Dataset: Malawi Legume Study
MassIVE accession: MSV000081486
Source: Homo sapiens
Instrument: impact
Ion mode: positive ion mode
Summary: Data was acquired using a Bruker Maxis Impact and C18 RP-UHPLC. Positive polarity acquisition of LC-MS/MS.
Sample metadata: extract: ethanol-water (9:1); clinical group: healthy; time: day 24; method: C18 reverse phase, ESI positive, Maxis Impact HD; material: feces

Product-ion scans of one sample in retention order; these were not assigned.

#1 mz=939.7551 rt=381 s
641.491 9
640.491 30
639.487 100
376.244 3
375.243 19
358.235 6
357.232 38
345.236 5
340.228 5
339.222 29
321.208 6

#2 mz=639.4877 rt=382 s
639.485 56
637.396 6
619.207 3
606.214 4
595.485 3
551.168 3
522.360 4
509.107 4
495.505 3
491.273 3
469.324 4
459.711 4
439.117 4
398.029 4
376.243 5
375.244 28
375.199 3
372.676 4
367.194 3
359.233 6
358.232 7
357.234 100
341.302 6
341.220 6
340.226 11
339.221 80
339.132 3
337.097 4
333.300 3
321.214 20
305.196 4
291.691 6
259.117 3
246.991 3
204.992 3
126.887 5

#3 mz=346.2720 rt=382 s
346.271 100
344.110 3
338.141 5
331.186 2
329.287 4
327.279 6
326.261 7
310.040 2
299.903 3
293.167 3
291.235 3
281.272 4
260.022 3
251.235 2
249.998 2
220.065 5
212.870 3
203.184 3
191.057 5
185.159 3
179.086 3
173.014 2
154.943 3
149.134 3
143.078 3
137.134 3
123.084 4
122.035 2
90.984 3
89.066 3
86.110 2
83.026 3
76.042 9

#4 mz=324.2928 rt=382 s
324.293 100
322.767 9
307.264 5
302.936 5
301.150 6
283.260 10
266.253 8
265.250 12
250.221 8
247.237 6
245.227 6
242.917 6
231.091 11
226.186 6
224.201 8
223.050 7
215.958 8
193.155 6
155.181 11
153.969 6
151.155 9
151.112 7
144.107 8
141.165 5
139.117 19
137.129 6
133.955 8
133.105 16
109.108 8
99.119 10
95.090 7
95.072 8
85.111 7
81.076 24

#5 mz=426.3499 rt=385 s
424.288 37
423.308 26
406.295 19
401.245 26
394.046 26
393.776 30
375.239 15
367.298 15
358.241 20
357.215 25
355.210 19
340.052 31
339.221 37
338.028 20
331.213 16
309.280 17
297.180 18
292.686 23
274.950 25
267.214 19
252.283 20
247.173 19
231.907 22
222.044 23
156.077 31
147.121 20
131.086 22
123.036 25
93.075 25
85.033 100
80.954 22

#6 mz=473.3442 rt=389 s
473.344 100
471.340 17
470.337 8
438.045 8
436.231 8
434.967 8
426.122 12
425.002 8
407.335 10
397.000 7
364.936 11
356.229 9
353.154 8
350.029 7
344.669 9
329.209 8
324.290 9
319.145 7
314.300 9
307.130 9
305.058 7
237.134 7
237.029 11
233.172 10
221.004 8
194.955 9
163.137 11
149.121 8
148.125 7
137.108 10
130.041 8
123.050 11
120.094 13
115.079 8
103.855 7
99.976 10

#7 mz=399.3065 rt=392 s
399.306 100
397.331 8
391.431 6
390.176 7
386.986 6
382.004 6
379.003 8
376.201 7
373.228 5
367.224 5
366.994 7
360.992 7
357.237 5
351.304 7
339.239 6
330.703 5
329.199 8
298.915 6
265.225 5
251.983 7
251.179 9
250.979 9
227.936 5
215.025 9
197.984 6
184.078 9
177.967 6
159.111 7
149.991 5
144.105 8
133.069 6
127.116 8
125.101 6
115.960 7
98.979 8
85.033 38

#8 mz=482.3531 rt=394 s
482.359 100
480.345 28
480.279 7
480.246 10
465.274 11
462.249 8
456.248 7
422.252 9
421.191 8
416.965 8
399.057 11
398.668 8
387.283 7
350.049 8
342.308 13
341.376 10
341.308 36
341.230 7
339.295 9
337.207 7
313.278 31
310.313 11
299.261 15
229.011 8
197.991 9
185.078 7
184.074 17
159.028 8
156.011 8
140.070 8
125.006 22
124.977 7
124.019 9
107.088 17
104.111 62
86.100 8

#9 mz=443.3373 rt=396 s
443.332 100
428.276 3
427.362 5
424.312 3
421.274 4
418.198 4
407.994 7
404.959 4
403.237 5
402.245 5
401.223 3
400.200 5
381.128 4
378.668 5
378.262 4
343.215 6
339.825 4
322.270 5
321.209 5
317.203 9
298.972 4
269.148 5
242.915 5
231.221 6
230.200 3
215.179 4
197.996 8
194.797 4
181.979 5
179.123 5
169.101 4
149.131 5
142.028 5
102.976 5

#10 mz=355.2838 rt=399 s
355.285 100
353.232 8
347.044 6
340.200 9
338.289 13
332.265 8
328.077 8
315.165 8
314.303 9
314.237 10
312.927 17
305.944 6
298.088 11
296.011 6
277.253 8
263.237 18
245.230 8
222.011 7
219.018 11
205.044 8
187.146 7
184.076 21
166.197 10
163.036 6
161.992 6
131.080 7
123.120 7
121.107 7
102.059 7
95.085 8
85.106 8

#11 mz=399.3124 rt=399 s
399.310 100
397.807 8
389.247 6
384.102 6
380.398 5
378.000 4
377.007 4
371.201 4
366.951 7
362.130 6
361.922 8
352.029 5
326.308 4
322.743 4
314.792 4
310.046 5
307.955 4
299.159 6
297.209 4
289.953 5
283.118 5
257.234 4
253.206 5
245.232 5
243.088 5
222.934 5
214.915 4
209.125 5
197.086 4
153.129 8
136.938 6
133.979 15
120.989 6
116.073 6
115.969 8
85.037 7

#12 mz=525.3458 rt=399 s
525.351 100
523.371 19
522.355 21
509.421 9
509.298 6
508.292 7
484.123 6
481.762 8
459.312 6
457.958 6
437.537 8
421.274 11
420.306 9
406.866 6
393.703 8
354.306 9
353.307 10
342.308 10
342.259 6
341.767 10
341.303 32
337.211 13
337.187 8
319.277 5
306.204 5
239.824 6
213.114 9
186.013 5
184.076 13
173.025 8
172.980 7
155.015 10
147.124 5
131.093 6
106.054 13
88.045 13

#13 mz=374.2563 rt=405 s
374.259 100
372.391 5
372.346 6
372.277 8
371.750 8
349.148 5
346.737 5
346.144 5
341.171 6
338.207 10
337.257 6
337.206 34
335.176 8
331.192 9
319.342 6
319.202 13
263.239 9
261.161 4
257.047 5
246.233 10
239.094 4
224.075 10
212.906 4
206.104 7
167.150 5
167.030 8
149.115 5
134.106 4
131.006 6
109.104 6
107.090 6
94.079 5
93.079 5
91.061 4
83.088 6
81.075 11

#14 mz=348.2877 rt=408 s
348.285 100
334.803 6
331.196 3
322.204 3
315.126 4
312.243 4
303.185 8
301.167 3
289.214 6
266.926 3
264.124 3
231.090 5
184.082 4
139.081 4
137.071 7
121.105 5
121.034 2

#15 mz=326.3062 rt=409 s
326.309 100
324.365 5
308.291 20
306.290 7
304.192 6
303.977 5
303.187 21
302.148 5
298.161 6
287.203 5
284.251 6
282.313 5
279.249 6
257.962 5
213.018 10
188.087 10
151.148 5
121.106 5
121.030 5
118.037 7
89.063 6
83.093 5

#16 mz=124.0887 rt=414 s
115.947 63
84.966 100

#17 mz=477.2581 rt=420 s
477.264 100
475.429 18
475.345 8
475.307 7
470.871 6
460.243 11
445.366 7
437.685 6
434.255 7
432.127 9
432.017 6
420.241 21
416.905 9
411.008 8
402.218 9
391.720 7
363.197 15
363.105 9
353.222 6
337.094 8
316.296 6
315.237 11
306.323 12
300.870 8
291.173 9
268.162 9
265.255 7
252.046 7
251.053 31
226.777 6
222.147 9
195.006 7
145.102 7
136.937 14
135.118 7
133.088 10

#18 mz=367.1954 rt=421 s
367.193 100
365.316 11
365.260 6
365.214 5
365.118 12
365.012 7
339.217 5
335.167 6
331.216 9
329.255 11
325.334 5
325.172 7
305.048 6
297.855 6
286.111 5
275.157 7
275.098 6
267.090 10
264.286 8
245.179 6
240.054 10
201.131 6
198.883 9
173.132 6
173.059 6
169.053 5
163.029 6
154.946 7
137.138 7
133.103 5
130.068 11
119.091 6
79.965 7

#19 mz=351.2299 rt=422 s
351.225 100
349.269 7
343.709 9
332.052 7
331.312 5
331.216 22
324.140 5
317.266 9
315.154 5
302.943 8
286.687 8
265.258 8
236.245 12
231.057 10
223.078 7
223.039 8
177.070 11
173.141 9
170.107 9
167.034 10
162.111 7
149.016 7
117.072 9
95.020 6

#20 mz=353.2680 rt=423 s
353.267 100
351.230 4
351.114 5
350.315 4
349.217 4
338.326 4
331.299 4
319.199 4
317.214 5
316.143 3
314.282 6
296.302 4
266.269 5
264.266 6
245.232 4
234.222 8
229.929 4
184.075 10
184.057 4
167.116 3
140.987 4
118.946 4
117.076 5

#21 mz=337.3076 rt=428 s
337.309 100
335.300 15
334.897 16
333.008 20
317.138 20
309.098 17
307.130 20
292.266 62
292.125 17
286.872 18
284.089 23
250.074 22
226.096 17
191.002 21
189.160 14
186.983 20
184.079 22
176.986 20
173.031 16
172.073 17
142.981 22

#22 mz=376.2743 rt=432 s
359.339 61
359.311 44
357.301 58
349.203 72
340.221 47
339.225 100
337.212 58
333.152 78
321.228 67
312.149 61
300.979 58
263.165 44
258.144 47
235.217 53
223.050 97
199.112 47
165.108 69
121.067 72
89.009 50

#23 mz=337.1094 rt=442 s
332.290 88
318.213 84
314.290 68
235.205 92
203.175 100
178.951 92
149.027 80
113.137 72

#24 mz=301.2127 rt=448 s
301.212 100
282.166 2
276.262 10
259.257 2
258.820 1
258.252 25
258.195 2
257.248 2
254.146 1
241.247 3
240.241 6
232.844 1
220.218 2
216.204 2
185.070 1
173.132 2
153.024 2
139.115 1
137.138 1
126.141 1
124.120 2
95.090 1
90.974 2
89.065 2
85.045 2
83.081 3
83.055 2
81.075 3

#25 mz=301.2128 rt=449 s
301.213 100
299.117 9
283.286 5
281.255 7
277.268 7
276.266 5
275.272 12
262.915 4
260.212 8
259.254 8
258.255 29
258.229 6
257.255 8
242.252 10
241.109 6
240.244 17
239.236 20
238.244 7
184.895 6
182.080 9
163.083 5
150.114 7
136.120 6
117.093 5
111.120 11
110.105 8
96.098 5
86.111 5
85.106 5

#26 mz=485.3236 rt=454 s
485.323 100
483.346 9
483.285 4
482.275 7
468.257 5
413.186 4
359.248 5
359.223 4
345.174 6
343.136 4
343.065 4
332.995 5
326.295 7
326.161 3
313.277 15
313.056 4
300.276 4
290.001 4
231.061 3
217.201 4
188.124 5
158.968 4
151.086 4
140.072 3
139.158 7
123.084 5
81.074 3
80.944 7

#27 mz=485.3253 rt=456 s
485.324 100
418.686 6
375.038 4
341.306 10
341.194 4
337.255 4
329.175 5
314.273 4
313.270 11
265.257 6
229.209 8
206.980 6
203.032 7
197.154 6
184.888 6
145.058 7
109.102 4

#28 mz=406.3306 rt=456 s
406.334 100
363.169 7
362.333 5
361.309 7
360.325 12
358.309 4
357.234 9
350.271 4
346.941 4
340.289 4
340.221 7
339.218 8
304.308 5
303.224 6
302.849 4
290.034 6
271.270 7
265.263 4
259.195 8
224.886 7
184.075 7
97.107 5
84.049 6

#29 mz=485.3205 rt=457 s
485.326 100
483.450 6
483.348 10
482.274 4
467.193 4
446.276 5
445.270 6
404.345 9
380.123 8
375.068 8
347.174 4
346.869 6
343.127 5
341.306 6
315.275 5
314.928 4
313.273 5
259.130 7
176.036 8
162.911 8
145.988 5
140.074 6
106.057 9
104.110 6

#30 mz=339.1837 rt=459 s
337.256 6
337.171 8
337.105 100
336.700 6
329.117 5
301.095 5
284.693 7
249.162 8
242.057 7
238.111 5
237.043 9
236.834 5
229.041 7
213.021 7
191.046 5
189.011 14
187.049 6
185.048 5
174.993 14
164.148 5
140.981 6
95.091 9
90.060 6
83.089 5
81.073 6

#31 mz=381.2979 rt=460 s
381.295 100
378.787 8
361.311 7
357.183 5
341.179 5
339.170 15
325.285 6
321.152 6
307.228 10
303.067 9
271.227 6
247.242 7
227.200 6
226.214 7
224.969 7
213.045 6
189.005 5
171.082 5
171.024 6
153.022 5
151.005 5
147.120 5
142.996 6
99.119 6
99.086 7
84.086 6
81.073 7
80.950 5

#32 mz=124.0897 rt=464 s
124.089 100
115.965 10
84.052 7
83.065 5
79.059 6

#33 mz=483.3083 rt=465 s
483.307 100
480.302 5
480.252 5
467.320 6
440.934 5
439.853 6
425.230 6
410.203 4
392.276 5
368.330 4
357.154 5
343.134 5
339.295 6
329.167 7
313.271 11
257.260 8
220.081 5
195.135 8
189.021 6
170.883 5
167.111 5
154.976 6
125.030 8

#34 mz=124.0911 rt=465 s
124.091 100
83.067 7

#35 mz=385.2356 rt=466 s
385.237 100
383.230 10
367.349 10
351.225 7
339.337 8
338.338 7
318.931 6
264.270 6
241.915 8
175.098 7
161.126 9
125.134 7
123.046 10
107.003 6
97.108 10

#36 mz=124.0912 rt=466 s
124.091 100
116.975 4

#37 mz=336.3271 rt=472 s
334.823 70
334.217 78
319.307 63
211.214 85
207.178 70
189.064 74
158.952 81
154.105 100
151.097 70
133.104 70
105.071 85

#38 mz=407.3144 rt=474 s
407.311 100
405.354 5
405.278 4
405.166 3
398.335 5
391.302 4
369.319 4
368.670 3
367.235 6
360.319 6
341.241 4
305.253 5
292.868 4
270.980 3
265.269 3
241.106 5
239.221 6
224.174 6
222.984 6
185.887 4
184.074 22
182.891 3
181.924 5
105.037 4
85.948 4

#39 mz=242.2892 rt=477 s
201.049 89
187.081 65
181.059 100

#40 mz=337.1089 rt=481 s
335.305 100
335.152 18
334.017 18
318.291 32
317.290 71
304.287 28
227.198 19
202.883 20
188.911 24
184.890 44
175.036 20
162.906 19
133.077 25
123.098 20
116.996 21
79.061 30
